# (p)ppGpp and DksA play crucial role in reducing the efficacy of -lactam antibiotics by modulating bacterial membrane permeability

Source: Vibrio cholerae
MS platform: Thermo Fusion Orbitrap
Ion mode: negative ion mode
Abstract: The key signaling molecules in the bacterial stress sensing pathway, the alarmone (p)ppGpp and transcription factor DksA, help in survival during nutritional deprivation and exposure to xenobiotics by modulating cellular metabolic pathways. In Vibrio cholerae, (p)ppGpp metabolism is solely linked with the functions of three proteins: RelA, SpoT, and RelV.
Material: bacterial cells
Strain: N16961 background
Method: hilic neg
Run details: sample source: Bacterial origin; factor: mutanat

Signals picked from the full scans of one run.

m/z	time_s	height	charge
658.6662	134	4.0e4	-
784.3378	134	4.0e4	-
766.0043	134	3.7e4	-
552.6597	134	3.6e4	-
127.0165	134	3.5e4	-
767.3353	134	3.4e4	-
436.4878	134	3.4e4	-
834.6786	134	3.4e4	3
553.3254	134	3.3e4	-
496.9938	134	3.3e4	-
872.6760	134	3.3e4	-
481.9887	134	3.1e4	-
785.6691	134	3.1e4	-
874.0078	134	3.1e4	-
246.9824	134	3.0e4	-
408.9877	134	3.0e4	-
302.9813	134	3.0e4	-
481.3231	134	3.0e4	-
357.9816	134	2.8e4	-
445.3217	134	2.7e4	-
383.4847	134	2.5e4	-
463.6552	134	2.4e4	-
444.6563	134	2.4e4	-
782.3407	134	2.4e4	-
642.3297	134	2.4e4	-
299.9857	134	2.4e4	-
482.6545	134	2.3e4	-
802.6714	134	2.3e4	-
358.9801	134	2.2e4	-
800.6743	134	2.1e4	-
426.3225	134	2.1e4	-
675.0026	134	2.0e4	-
488.4927	134	2.0e4	-
623.9961	134	2.0e4	-
427.6540	134	2.0e4	-
381.4878	134	2.0e4	-
786.3346	134	1.9e4	-
553.9909	134	1.9e4	-
384.4832	134	1.9e4	-
587.9953	134	1.8e4	-
845.6488	134	1.8e4	-
768.6669	134	1.8e4	-
836.3424	134	1.8e4	-
146.9669	134	1.8e4	-
496.3281	134	1.7e4	-
640.3325	134	1.7e4	-
944.2631	134	1.6e4	-
568.9959	134	1.6e4	-
447.3190	134	1.6e4	-
836.2590	134	1.6e4	2
570.9932	134	1.5e4	-
698.6615	134	1.5e4	-
732.6660	134	1.5e4	-
304.9783	134	1.5e4	-
352.9890	134	1.4e4	-
889.5127	134	1.3e4	2
492.4868	134	1.3e4	-
428.9854	134	1.3e4	-
413.9805	134	1.3e4	-
821.6707	134	1.3e4	-
542.4944	134	1.2e4	-
929.0090	134	1.2e4	-
534.3251	134	1.1e4	-
674.3369	134	1.1e4	-
621.9987	134	1.1e4	-
385.4817	134	1.1e4	-
569.9941	134	9.9e3	-
502.3191	134	9.7e3	-
919.5085	134	9.5e3	-
291.2098	134	8.3e3	-
790.6486	134	7.6e3	-
499.6565	136	5.8e4	-
354.9860	136	5.0e4	-
943.5140	136	4.6e4	-
839.5044	136	4.3e4	1
678.3311	136	3.6e4	-
461.9909	136	3.1e4	-
327.4859	136	3.1e4	-
490.4898	136	3.1e4	-
551.9942	136	3.0e4	-
872.0105	136	2.7e4	-
731.3342	136	2.2e4	-
842.0012	136	2.1e4	-
501.6535	136	1.9e4	-
110.9167	136	1.9e4	-
300.9842	136	1.8e4	-
781.6749	136	1.7e4	-
639.6671	136	1.6e4	-
944.6792	136	1.5e4	-
434.4908	136	1.5e4	-
129.0136	136	1.4e4	-
839.7528	136	1.3e4	-
252.9736	136	1.2e4	-
514.9944	136	1.2e4	-
339.9475	136	1.1e4	-
787.6660	136	1.1e4	-
747.0042	136	1.0e4	-
932.7594	136	1.0e4	-
818.3420	136	9.5e3	-
699.3270	136	9.1e3	-
127.9432	138	5.7e4	-
248.9795	138	5.3e4	-
96.9874	138	5.1e4	-
497.6594	138	4.8e4	-
460.9926	138	4.8e4	-
355.9846	138	3.9e4	-
250.9766	138	3.3e4	-
768.0013	138	2.6e4	-
491.4882	138	2.3e4	-
839.6714	138	1.9e4	-
589.3264	138	1.7e4	-
276.4798	138	1.7e4	-
787.0003	138	1.7e4	-
332.4784	138	1.6e4	-
353.9876	138	1.6e4	-
274.4827	138	1.3e4	-
981.6785	138	1.2e4	-
929.7636	138	1.1e4	-
841.2433	138	1.0e4	-
505.9670	138	8.3e3	-
108.9196	140	5.6e4	-
91.9665	140	2.5e4	-
305.9769	140	2.0e4	-
458.9955	140	1.1e4	-
835.6771	140	1.1e4	-
128.0352	141	5.7e4	-
102.0195	141	4.8e4	-
112.9854	141	3.7e4	-
98.0246	141	3.0e4	-
73.0293	141	2.6e4	-
151.0611	141	2.6e4	-
158.0822	141	2.4e4	-
173.0819	141	2.4e4	-
159.0662	141	1.8e4	-
181.0142	141	1.6e4	-
201.1133	141	1.0e4	-
130.9571	141	8.3e3	-
172.0978	141	7.4e3	-
144.8696	143	3.4e4	-
112.9991	143	1.9e4	-
137.0243	143	1.6e4	-
117.0555	143	7.7e3	-
215.0099	143	7.4e3	-
100.0402	143	7.3e3	-
163.8394	143	6.7e3	-
129.0556	145	4.3e4	-
129.0192	145	2.9e4	-
128.8920	145	2.8e4	-
130.8890	145	2.7e4	-
145.0868	145	1.0e4	-
148.8637	145	9.6e3	-
166.9837	145	9.4e3	-
137.9865	147	5.1e4	-
171.0429	147	5.1e4	-
162.8422	147	4.9e4	-
287.0554	147	4.8e4	-
164.8394	147	4.8e4	-
88.0038	147	3.9e4	-
177.0403	147	3.4e4	-
112.0402	147	2.9e4	-
100.0038	147	2.6e4	-
243.1716	147	2.5e4	-
241.1195	147	2.4e4	-
199.0724	147	2.0e4	-
144.0665	147	1.9e4	-
173.0399	147	1.9e4	-
166.8344	147	1.6e4	-
277.8024	147	1.2e4	-
159.0298	147	1.1e4	-
171.0774	147	9.1e3	-
188.0564	147	7.2e3	-
164.8360	148	5.1e4	-
300.1929	148	5.1e4	-
257.1143	148	4.8e4	-
232.0827	148	4.7e4	-
78.0347	148	4.5e4	-
170.0238	148	3.5e4	-
181.0273	148	3.5e4	-
123.0216	148	3.2e4	-
282.0332	148	3.2e4	-
242.0616	148	2.5e4	-
279.0974	148	2.4e4	-
303.0635	148	2.3e4	-
289.0525	148	1.9e4	-
279.0833	148	1.6e4	-
262.0395	148	1.3e4	-
186.0771	148	1.2e4	-
279.0926	148	1.2e4	-
184.0615	148	1.0e4	-
172.0209	148	9.2e3	-
216.0515	148	7.8e3	-
163.0400	148	7.2e3	-
225.1861	148	6.9e3	-
280.9780	148	6.7e3	-
366.0943	150	4.4e4	-
156.0067	150	4.1e4	-
168.8575	150	2.2e4	-
99.0450	150	2.0e4	-
713.4741	150	2.0e4	-
158.8466	150	1.6e4	-
